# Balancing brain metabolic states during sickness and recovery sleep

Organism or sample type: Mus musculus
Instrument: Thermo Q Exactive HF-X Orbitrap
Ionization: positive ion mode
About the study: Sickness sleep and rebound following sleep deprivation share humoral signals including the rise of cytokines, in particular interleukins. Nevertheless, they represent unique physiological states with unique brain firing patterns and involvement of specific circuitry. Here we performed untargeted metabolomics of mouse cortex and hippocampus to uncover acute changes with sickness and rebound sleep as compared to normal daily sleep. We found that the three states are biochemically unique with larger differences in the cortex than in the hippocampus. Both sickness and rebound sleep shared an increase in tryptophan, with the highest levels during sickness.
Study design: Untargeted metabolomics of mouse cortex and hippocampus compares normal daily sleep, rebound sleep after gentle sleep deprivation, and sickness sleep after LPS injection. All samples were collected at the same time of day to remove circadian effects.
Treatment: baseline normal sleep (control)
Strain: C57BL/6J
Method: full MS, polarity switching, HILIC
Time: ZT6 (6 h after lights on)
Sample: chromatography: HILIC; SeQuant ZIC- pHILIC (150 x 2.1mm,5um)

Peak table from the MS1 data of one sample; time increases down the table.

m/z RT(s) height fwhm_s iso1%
122.071 290 7.1e5 7 -
151.098 290 4.9e5 19 -
119.081 290 3.6e5 7 -
164.093 290 1.7e5 23 -
174.149 290 1.2e5 48 -
144.102 290 1.1e5 20 -
212.071 291 2.6e5 10 -
98.060 291 1.1e5 57 -
85.076 292 1.4e6 6 -
110.060 292 1.2e5 14 -
257.084 294 3.0e5 16 -
135.102 295 3.0e6 5 -
903.819 295 1.1e5 59 -
123.067 296 4.2e5 5 -
165.077 296 3.0e5 5 -
141.077 296 1.8e5 8 -
155.093 296 1.7e5 12 -
181.108 296 1.5e5 10 -
175.098 296 1.5e5 11 -
191.093 296 1.3e5 8 -
112.087 297 8.5e5 16 -
126.066 297 2.7e5 15 -
98.071 298 1.9e6 8 -
83.060 298 1.9e6 16 -
132.102 298 1.7e6 45 -
101.071 298 1.7e6 24 -
103.087 298 1.2e6 9 -
663.453 298 4.0e5 225 -
128.118 298 2.8e5 6 -
163.098 298 2.2e5 8 -
115.050 298 1.6e5 42 -
602.462 298 1.4e5 29 -
230.248 298 1.2e5 44 -
175.110 299 1.2e6 7 -
125.060 299 1.2e5 26 -
212.070 300 3.5e5 10 -
147.101 302 1.1e5 32 -
128.109 303 1.6e5 17 -
85.076 305 1.4e6 5 -
110.071 305 7.1e5 7 -
176.108 305 4.5e5 10 -
212.120 305 4.3e5 28 -
383.217 305 2.7e5 149 -
122.071 307 5.6e5 7 -
123.066 307 5.3e5 5 -
179.093 307 5.1e5 5 -
148.087 307 2.3e5 6 -
142.061 307 1.9e5 6 -
188.093 307 1.7e5 15 -
123.055 307 1.2e5 20 -
176.124 307 1.2e5 10 -
117.091 308 3.0e5 350 -
176.126 308 1.8e5 15 -
244.191 308 1.2e5 58 -
179.143 308 1.2e5 72 -
212.112 308 1.1e5 18 -
176.132 309 7.4e5 15 -
212.089 309 5.2e5 30 -
387.201 309 5.1e5 18 -
158.091 309 4.5e5 9 -
218.110 309 2.9e5 466 -
166.086 309 1.7e5 11 -
130.065 309 1.5e5 264 -
128.097 309 1.3e5 17 -
180.102 309 1.2e5 57 -
214.102 309 1.2e5 40 -
125.084 309 1.1e5 150 -
176.108 311 5.7e5 8 -
176.099 311 1.7e5 19 -
174.113 311 1.6e5 35 -
100.093 311 1.3e5 18 -
147.102 311 1.3e5 6 -
611.184 311 1.2e5 68 52
128.101 312 3.0e6 9 -
158.090 312 5.8e5 12 -
414.244 312 4.0e5 19 -
174.107 312 3.8e5 15 -
256.165 312 3.1e5 129 -
110.078 312 2.7e5 15 -
254.090 312 1.6e5 17 -
127.098 312 1.5e5 15 -
300.144 312 1.1e5 127 -
83.060 313 1.3e6 7 -
217.140 313 4.1e5 16 -
199.116 313 2.1e5 12 -
351.219 313 2.0e5 11 -
165.091 313 1.2e5 23 -
176.795 313 1.1e5 6 -
152.108 314 8.6e5 16 -
412.202 314 4.3e5 17 -
98.078 314 2.7e5 14 -
674.504 314 2.7e5 18 -
116.107 314 1.8e5 31 -
137.025 314 1.4e5 165 -
157.086 314 1.2e5 234 -
176.109 315 8.9e5 14 12
140.079 315 8.7e5 15 -
113.071 315 4.8e5 8 -
176.134 315 4.8e5 14 -
129.107 315 3.4e5 9 -
129.117 315 2.2e5 15 -
176.122 315 1.7e5 10 -
198.087 315 1.1e5 24 -
85.076 316 1.1e6 5 -
110.071 316 1.0e6 8 -
126.103 316 8.8e5 5 -
176.094 316 7.3e5 7 -
103.087 316 6.8e5 6 -
122.071 316 6.4e5 10 -
111.092 316 4.7e5 6 -
125.082 316 4.1e5 10 -
95.060 316 3.8e5 42 -
176.121 316 2.9e5 14 -
138.102 316 2.7e5 10 -
142.098 316 1.5e5 7 -
69.070 316 1.1e5 85 -
212.069 317 4.6e5 18 -
400.244 317 2.2e5 148 -
226.180 317 1.7e5 42 -
144.077 317 1.5e5 9 -
246.134 317 1.4e5 20 -
702.536 317 1.4e5 26 -
313.119 319 1.2e5 47 -
111.081 320 3.0e6 7 -
219.086 320 2.0e6 25 11
112.087 320 1.9e6 8 -
140.082 320 1.5e6 7 -
73.076 320 1.4e6 7 -
84.056 320 1.1e6 11 -
179.093 320 7.1e5 6 -
170.092 320 5.9e5 7 -
154.097 320 5.5e5 11 -
126.066 320 5.1e5 10 -
141.077 320 3.4e5 6 -
100.039 320 3.3e5 6 -
145.097 320 3.3e5 5 -
150.066 320 2.4e5 30 -
141.066 320 2.2e5 17 -
150.103 320 1.6e5 7 -
166.097 321 1.4e6 84 -
237.097 321 1.2e6 28 -
254.123 321 5.4e5 27 -
110.060 321 1.2e5 58 -
212.078 321 1.1e5 8 -
132.102 322 1.9e6 44 -
121.028 322 1.9e5 47 -
122.081 323 1.7e6 122 -
212.090 323 5.2e5 12 -
169.084 323 3.7e5 14 -
259.079 323 2.5e5 23 -
241.154 324 5.4e5 398 -
140.082 325 2.1e6 5 -
97.076 325 1.4e6 5 -
102.066 325 1.0e6 5 -
137.082 325 9.6e5 10 -
151.098 325 9.1e5 10 -
123.066 325 7.9e5 9 -
113.071 325 7.7e5 16 -
136.087 325 7.6e5 9 -
154.097 325 7.1e5 5 -
126.103 325 7.1e5 10 -
85.076 325 6.8e5 7 -
155.093 325 6.8e5 7 -
89.071 325 6.6e5 5 -
130.097 325 6.4e5 6 -
141.077 325 6.3e5 6 -
117.066 325 6.3e5 5 -
129.110 325 6.1e5 135 -
126.066 325 5.7e5 9 -
169.108 325 5.5e5 9 -
167.093 325 5.3e5 10 -
165.077 325 5.3e5 9 -
156.077 325 5.2e5 10 -
194.104 325 5.0e5 8 -
152.082 325 5.0e5 9 -
217.119 325 5.0e5 11 -
128.082 325 4.9e5 10 -
145.097 325 4.9e5 5 -
163.098 325 4.9e5 9 -
111.092 325 4.8e5 7 -
115.087 325 4.7e5 8 -
116.082 325 4.6e5 5 -
149.082 325 4.3e5 14 -
193.108 325 4.3e5 19 -
208.119 325 4.0e5 9 -
103.087 325 3.8e5 7 -
87.055 325 3.7e5 19 -
175.098 325 3.6e5 13 -
181.108 325 3.5e5 9 -
143.081 325 3.4e5 9 -
164.093 325 3.1e5 11 -
100.050 325 3.1e5 10 -
178.109 325 3.0e5 18 -
131.081 325 3.0e5 6 -
220.119 325 3.0e5 11 -
206.104 325 2.9e5 10 -
209.103 325 2.9e5 42 -
197.103 325 2.9e5 9 -
168.113 325 2.9e5 8 -
219.099 325 2.8e5 14 -
109.076 325 2.8e5 11 -
153.077 325 2.7e5 13 -
184.108 325 2.7e5 9 -
99.066 325 2.5e5 14 -
183.088 325 2.5e5 18 -
182.092 325 2.4e5 19 -
183.124 325 2.4e5 23 -
164.082 325 2.4e5 11 -
142.097 325 2.3e5 6 -
205.108 325 2.1e5 24 -
75.055 325 1.9e5 15 -
108.056 325 1.9e5 20 -
182.104 325 1.8e5 9 -
178.097 325 1.7e5 19 -
192.088 325 1.5e5 7 -
204.123 325 1.5e5 20 -
167.081 325 1.5e5 99 -
223.119 325 1.5e5 7 -
139.087 325 1.5e5 19 -
169.072 325 1.3e5 18 -
127.050 325 1.2e5 49 -
283.175 325 1.1e5 32 -
168.077 328 2.5e5 11 -
238.100 328 1.3e5 23 -
189.113 328 1.1e5 22 -
216.124 329 1.3e5 25 -
138.066 330 3.5e5 10 -
244.118 330 1.2e5 33 -
122.081 331 1.8e6 7 -
191.093 331 2.9e5 14 -
188.093 331 2.3e5 14 -
134.071 331 1.7e5 11 -
340.160 331 1.5e5 26 -
215.103 331 1.3e5 7 -
229.143 331 1.2e5 51 -
212.089 332 5.6e5 10 -
212.120 336 4.1e5 14 -
236.222 336 1.1e5 73 -
280.139 339 5.0e5 15 -
169.108 339 1.2e5 13 -
202.108 339 1.1e5 11 -
145.097 340 1.1e5 11 -
381.070 342 3.5e5 17 -
204.053 342 1.6e5 27 -
122.081 344 2.0e6 11 -
212.090 344 5.3e5 14 -
137.096 344 1.3e5 56 -
574.431 345 1.2e5 26 -
630.493 345 1.1e5 31 -
382.200 346 1.2e5 25 -
190.107 347 2.3e6 33 -
190.050 347 7.4e5 382 -
342.202 348 2.8e5 38 -
212.089 349 7.7e5 27 -
212.100 349 5.9e5 15 -
92.110 350 3.1e6 6 -
86.060 350 1.3e6 58 -
158.081 350 2.8e5 143 -
159.065 353 3.7e5 278 -
198.112 354 1.8e5 210 -
139.132 355 3.8e5 7 -
193.095 355 1.5e5 41 -
120.102 355 1.3e5 15 -
196.064 355 1.2e5 44 -
212.069 356 6.1e5 19 -
235.169 356 1.8e5 111 -
680.479 356 1.4e5 81 -
139.112 357 2.7e5 26 -
212.077 357 1.6e5 23 -
611.184 357 1.3e5 42 -
139.106 358 4.7e5 8 -
139.133 358 4.3e5 15 -
140.125 358 2.6e5 9 -
609.479 358 1.2e5 16 -
127.075 359 3.1e5 53 -
139.114 359 1.8e5 12 -
145.097 359 1.3e5 11 -
212.120 361 6.3e5 30 -
377.250 361 4.1e5 19 -
168.123 361 2.5e5 112 -
179.093 361 1.6e5 7 -
137.082 361 1.5e5 8 -
165.077 361 1.3e5 9 -
173.117 361 1.1e5 25 -
190.107 362 2.8e6 8 -
180.145 362 4.3e5 11 -
126.091 362 1.2e5 85 -
212.117 363 1.6e5 10 -
212.111 364 1.6e5 27 -
204.123 365 1.2e5 87 -
154.086 365 1.1e5 75 -
319.115 366 2.9e5 20 -
168.090 366 1.4e5 9 -
195.138 366 1.2e5 53 -
133.101 367 1.5e5 145 -
250.988 367 1.5e5 85 -
415.211 369 2.0e5 15 -
144.138 370 4.2e5 20 -
212.077 370 1.7e5 33 -
287.015 370 1.3e5 15 -
83.060 371 9.9e5 5 -
304.115 371 4.1e5 18 -
147.080 371 2.2e5 60 -
167.143 371 1.2e5 238 -
434.121 371 1.2e5 22 -
190.107 372 3.1e6 15 -
122.081 372 2.2e6 28 6
91.054 372 9.4e5 68 -
223.034 372 6.1e5 19 -
279.029 372 2.6e5 19 -
156.138 372 1.1e5 85 -
209.154 374 1.2e5 49 -
98.071 375 1.1e6 5 -
112.087 375 6.7e5 5 -
117.066 375 2.4e5 3 -
343.295 375 1.2e5 16 -
145.097 375 1.2e5 10 -
95.049 376 1.3e5 19 -
165.091 376 1.3e5 77 -
147.101 376 1.2e5 64 -
339.163 378 1.3e6 18 7
447.116 378 2.3e5 212 -
160.133 378 1.5e5 20 -
417.141 378 1.2e5 12 -
609.479 378 1.2e5 11 -
160.966 378 1.1e5 20 -
163.133 379 7.5e5 545 -
350.206 379 6.1e5 14 -
91.107 379 5.1e5 12 -
74.087 379 2.8e5 11 -
137.112 379 1.4e5 16 -
443.137 379 1.3e5 23 -
218.079 379 1.3e5 16 -
138.116 380 3.1e6 8 18
212.103 380 4.1e5 9 -
180.145 380 3.5e5 14 -
174.149 380 2.5e5 17 -
637.510 380 2.3e5 16 -
217.096 380 2.3e5 9 -
665.541 380 1.5e5 34 -
114.055 380 1.4e5 36 -
521.114 381 1.8e5 10 -
174.160 381 1.4e5 61 -
125.060 381 1.2e5 68 -
132.066 381 1.1e5 18 -
138.049 382 3.0e6 3 -
139.132 382 5.9e5 10 -
193.143 382 1.1e5 8 -
139.121 383 1.0e6 14 -
139.124 383 2.8e5 6 -
155.069 384 2.8e6 5 -
365.207 386 2.5e5 235 -
356.116 386 1.9e5 8 -
415.211 386 1.5e5 7 -
186.185 387 1.2e5 41 -
225.123 387 1.2e5 126 -
122.081 388 2.7e6 19 -
210.134 388 2.6e6 148 8
98.071 388 1.6e6 5 -
73.076 388 1.2e6 6 -
112.087 388 7.5e5 5 -
140.082 388 6.8e5 8 -
156.066 388 4.2e5 5 -
84.056 388 3.6e5 6 -
97.076 388 3.0e5 11 -
212.113 388 2.9e5 12 -
251.046 388 2.9e5 188 -
126.066 388 2.8e5 6 -
156.083 388 2.6e5 7 -
125.107 388 2.5e5 43 -
212.078 388 2.4e5 20 -
118.065 388 2.1e5 260 -
138.066 388 1.7e5 9 -
181.122 388 1.5e5 26 -
184.108 388 1.5e5 20 -
200.237 388 1.3e5 29 -
103.087 388 1.3e5 24 -
225.134 388 1.2e5 103 -
211.200 388 1.1e5 66 -
137.045 389 7.6e5 10 -
157.064 389 2.9e5 11 -
183.102 389 2.4e5 469 -
126.055 389 2.3e5 20 -
111.059 389 1.8e5 12 -
330.169 389 1.8e5 108 -
244.133 389 1.3e5 77 -
155.075 390 2.4e6 11 13
152.128 390 1.8e6 106 -
140.044 390 8.3e5 12 -
394.203 390 3.0e5 12 -
239.106 390 2.9e5 92 -
108.010 390 1.6e5 9 -
140.011 390 1.5e5 65 -
197.099 390 1.4e5 10 -
172.133 390 1.3e5 40 -
107.065 391 1.3e6 10 -
212.120 391 7.0e5 23 -
367.159 391 6.9e5 11 -
91.040 391 5.4e5 10 -
234.049 391 3.4e5 10 -
